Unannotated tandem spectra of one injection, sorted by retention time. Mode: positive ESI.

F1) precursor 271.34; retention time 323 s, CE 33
80.89 5
93.04 3
95.04 12
104.89 8
106.89 7
108.97 13
119.04 18
121.05 14
123.06 17
133.00 20
134.94 18
136.93 4
145.05 11
147.04 43
148.99 24
159.03 27
160.12 3
161.04 38
163.12 27
173.05 32
174.14 3
175.22 25
177.25 23
187.15 53
189.15 26
191.05 7
201.20 62
202.16 3
203.25 4
215.10 100
216.12 7
228.31 4
229.20 48
230.40 3
243.08 15
253.29 7

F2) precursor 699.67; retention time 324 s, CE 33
347.29 2
365.19 5
421.36 3
537.51 100
538.50 28

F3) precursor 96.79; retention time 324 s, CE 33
95.87 100
97.05 20

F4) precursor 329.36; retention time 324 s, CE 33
311.32 100
312.39 16

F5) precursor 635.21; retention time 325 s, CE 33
329.26 100
616.64 3
617.71 1
618.65 1

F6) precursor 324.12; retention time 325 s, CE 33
100.03 28
113.11 5
149.14 6
175.07 5
177.12 9
185.33 8
188.55 6
191.30 7
209.47 7
211.01 10
221.28 6
229.28 6
231.05 5
232.14 9
239.30 7
241.07 5
244.45 5
245.25 5
253.22 6
258.06 5
261.21 9
262.19 6
263.27 8
279.34 6
280.33 9
286.56 16
287.43 20
288.56 10
291.16 25
292.20 16
295.33 5
296.42 6
305.45 55
306.41 100
307.50 12
308.54 6

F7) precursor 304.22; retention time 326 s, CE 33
110.93 2
199.00 21
271.32 7
272.21 1
286.33 20
286.96 100

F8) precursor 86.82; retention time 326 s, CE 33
69.02 1
86.81 100

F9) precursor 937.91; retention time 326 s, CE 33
347.35 1
405.37 3
497.50 4
519.48 6
520.56 2
659.66 62
660.68 15
681.62 100
682.62 25
775.76 9
776.84 4

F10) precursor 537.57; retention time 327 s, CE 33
185.03 24
203.17 87
204.15 6
259.27 100
260.28 9
277.16 3
281.19 33
282.38 13
287.47 3
296.86 3
298.65 14
299.85 5
331.38 7
354.34 3
357.36 5
358.16 4
375.47 100
376.57 26
416.06 2
418.45 3
425.37 9
426.44 4
429.34 4
468.27 2
481.42 16
482.48 5
501.35 8
503.11 22
504.20 18
505.24 23
506.42 4
516.08 4
518.95 74
519.99 31
520.87 11
522.24 3

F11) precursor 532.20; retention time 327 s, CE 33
229.20 1
243.31 8
261.28 12
317.43 1
335.35 14
353.37 84
405.50 2
461.57 2
479.37 2
497.40 100
499.48 2
513.58 2
514.57 2
515.39 13

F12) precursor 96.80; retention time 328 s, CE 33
95.94 100
96.89 17

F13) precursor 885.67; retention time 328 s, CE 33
283.00 3
547.54 52
548.48 15
575.41 4
579.54 4
580.49 2
607.41 100
608.48 30
681.55 2
853.67 22
854.77 11
857.85 16
858.82 7

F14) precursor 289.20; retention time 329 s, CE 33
94.92 3
107.01 1
108.98 2
111.07 2
119.00 2
120.98 1
123.15 3
133.11 6
135.12 6
136.99 2
147.16 3
149.10 3
151.00 2
159.20 2
161.12 5
163.13 3
165.06 3
173.09 2
175.12 3
177.19 3
179.18 4
187.18 3
189.21 2
191.17 2
201.12 4
203.22 3
205.31 4
215.13 9
217.27 1
219.21 2
229.20 4
231.33 23
233.27 5
245.13 10
261.33 2
271.28 100

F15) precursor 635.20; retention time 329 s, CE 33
329.31 100

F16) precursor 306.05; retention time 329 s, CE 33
111.02 2
118.91 2
123.13 3
133.08 2
147.04 3
149.10 2
159.13 2
161.23 2
165.14 2
173.16 1
175.12 1
177.13 2
179.18 6
181.26 1
187.14 2
189.20 1
191.23 1
201.19 2
203.13 1
205.23 8
215.22 14
217.31 1
219.17 2
229.28 2
231.23 7
233.24 21
261.38 3
271.31 51
288.20 8
289.26 100

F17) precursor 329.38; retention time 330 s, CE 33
133.82 1
150.04 2
187.22 2
217.52 2
219.70 1
228.16 2
234.19 2
260.44 2
266.30 1
272.32 2
282.30 21
283.38 9
293.47 2
310.64 42
311.38 100
312.42 19

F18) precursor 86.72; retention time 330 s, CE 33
68.89 1
86.85 100

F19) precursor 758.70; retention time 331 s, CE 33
281.18 42
299.09 20
341.32 21
358.94 17
445.45 20
461.57 19
478.46 37
481.34 25
489.59 16
491.37 74
496.37 100
497.07 21
497.73 17
502.59 79
503.45 45
504.49 20
507.71 19
517.76 22
519.45 42
543.50 25
561.73 45
565.97 22
576.76 14
595.52 14
679.75 12
687.63 13
694.88 11
705.68 20
715.01 16
722.44 18
723.14 13
725.55 14
731.66 15
737.46 17
739.74 21
741.10 14

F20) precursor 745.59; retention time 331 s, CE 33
249.25 4
305.38 2
467.39 100
468.38 19
519.34 76
520.40 19
583.57 4

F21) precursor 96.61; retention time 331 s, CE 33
95.84 100
96.95 19

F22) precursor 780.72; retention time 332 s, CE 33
465.50 1
519.65 2
575.72 2
597.60 25
598.58 10
721.60 100
722.66 29
747.74 2
748.70 1

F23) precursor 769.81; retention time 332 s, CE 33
491.45 100
492.46 19
519.45 38
520.55 10

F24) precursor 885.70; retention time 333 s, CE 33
283.25 2
547.47 58
548.44 13
575.38 3
579.53 4
580.57 2
606.49 4
607.42 100
608.46 28
857.76 17
858.83 7

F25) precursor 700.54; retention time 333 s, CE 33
250.63 2
269.06 5
305.49 1
322.62 1
323.36 2
325.05 2
331.27 1
339.54 3
355.17 1
357.21 50
358.35 9
367.59 1
371.05 1
375.05 11
376.05 2
385.25 4
386.23 1
413.19 2
423.50 2
429.36 100
430.37 23
431.58 1
447.33 2
502.40 3
519.62 2
523.66 1
646.60 3
654.05 1
663.70 2
667.84 2
681.35 26
682.60 16
683.47 79

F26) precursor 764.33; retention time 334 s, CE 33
283.11 1
305.47 1
307.45 3
309.33 2
333.40 1
335.32 6
337.44 2
455.36 1
461.53 1
475.57 3
483.41 2
487.47 2
493.60 5
501.63 2
503.73 1
511.50 2
515.51 2
519.56 2
521.58 2
567.53 17
585.58 100
711.60 1
728.96 1
729.61 4
732.91 1
733.63 8

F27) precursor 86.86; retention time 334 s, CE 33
85.93 7
86.90 100

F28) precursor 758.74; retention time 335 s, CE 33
221.21 4
248.93 9
265.22 9
266.98 13
280.99 100
282.05 22
283.09 4
298.50 8
299.13 23
325.14 7
327.35 3
341.02 19
342.08 8
344.75 4
355.05 11
356.05 3
357.69 2
358.66 9
359.62 3
372.50 2
399.15 3
415.08 10
416.21 5
429.17 33
430.27 6
456.40 2
475.81 2
478.45 2
481.35 33
502.94 38
503.86 13
519.56 26
532.51 2
576.96 2
699.82 2
741.46 3

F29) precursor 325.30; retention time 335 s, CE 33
100.04 13
121.02 5
134.99 6
146.95 7
152.89 9
158.97 11
161.10 18
177.33 7
194.77 8
197.19 14
205.19 9
208.25 7
222.26 9
225.27 10
228.45 19
233.33 15
239.25 18
241.06 13
245.25 30
250.22 7
253.39 7
257.50 11
265.32 7
269.08 21
270.23 7
275.32 13
279.30 8
280.57 22
287.44 13
288.41 30
293.29 31
305.47 15
306.54 67
307.50 100
310.37 15
311.59 11

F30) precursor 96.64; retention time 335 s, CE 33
69.01 1
96.81 100

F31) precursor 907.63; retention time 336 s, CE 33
287.07 3
525.52 1
553.40 100
554.51 29
597.11 2
628.53 3
629.42 17
630.43 5

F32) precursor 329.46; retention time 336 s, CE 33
251.00 2
252.87 3
257.97 1
260.02 17
260.94 5
282.42 8
283.22 2
292.94 1
296.71 6
311.21 100
312.37 21
314.68 2

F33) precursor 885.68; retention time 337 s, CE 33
283.12 5
547.44 67
548.40 17
575.37 4
579.43 5
580.52 2
606.82 13
607.49 100
608.45 31
625.68 1
857.79 19
858.91 9

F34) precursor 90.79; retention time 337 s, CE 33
62.04 1
71.94 1
90.73 100

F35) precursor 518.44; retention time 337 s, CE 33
459.46 100
460.44 17

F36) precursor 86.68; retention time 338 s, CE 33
85.94 7
86.93 100

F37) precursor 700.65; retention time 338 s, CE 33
269.22 2
339.41 1
357.38 28
358.42 4
375.05 6
385.38 2
411.39 3
412.50 2
429.29 48
430.42 10
681.37 13
682.71 15
683.44 100

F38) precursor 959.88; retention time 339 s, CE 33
347.34 1
405.32 2
519.54 7
520.52 2
681.63 100
682.68 29
797.74 6
798.81 3

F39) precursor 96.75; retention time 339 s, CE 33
95.88 100
96.96 14

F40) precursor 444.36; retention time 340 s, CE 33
194.16 24
195.05 17
201.11 14
207.11 15
255.20 15
259.01 16
261.13 64
262.23 24
307.08 90
308.87 26
317.17 37
319.18 34
333.45 27
340.50 24
355.32 30
357.66 16
358.94 14
359.62 14
368.98 19
375.59 21
377.15 28
385.43 33
386.67 18
387.35 14
397.25 30
399.21 38
409.33 21
411.46 34
413.37 38
416.52 27
417.45 20
425.28 52
426.13 45
427.29 85
429.23 100
430.44 33

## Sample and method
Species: Nicotiana tabacum
Sample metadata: strain: White Burley; material: leaf; method: LC-MS positive ion mode, Thermo LTQ
Project: M-CMV infected Nicotiana tabacum
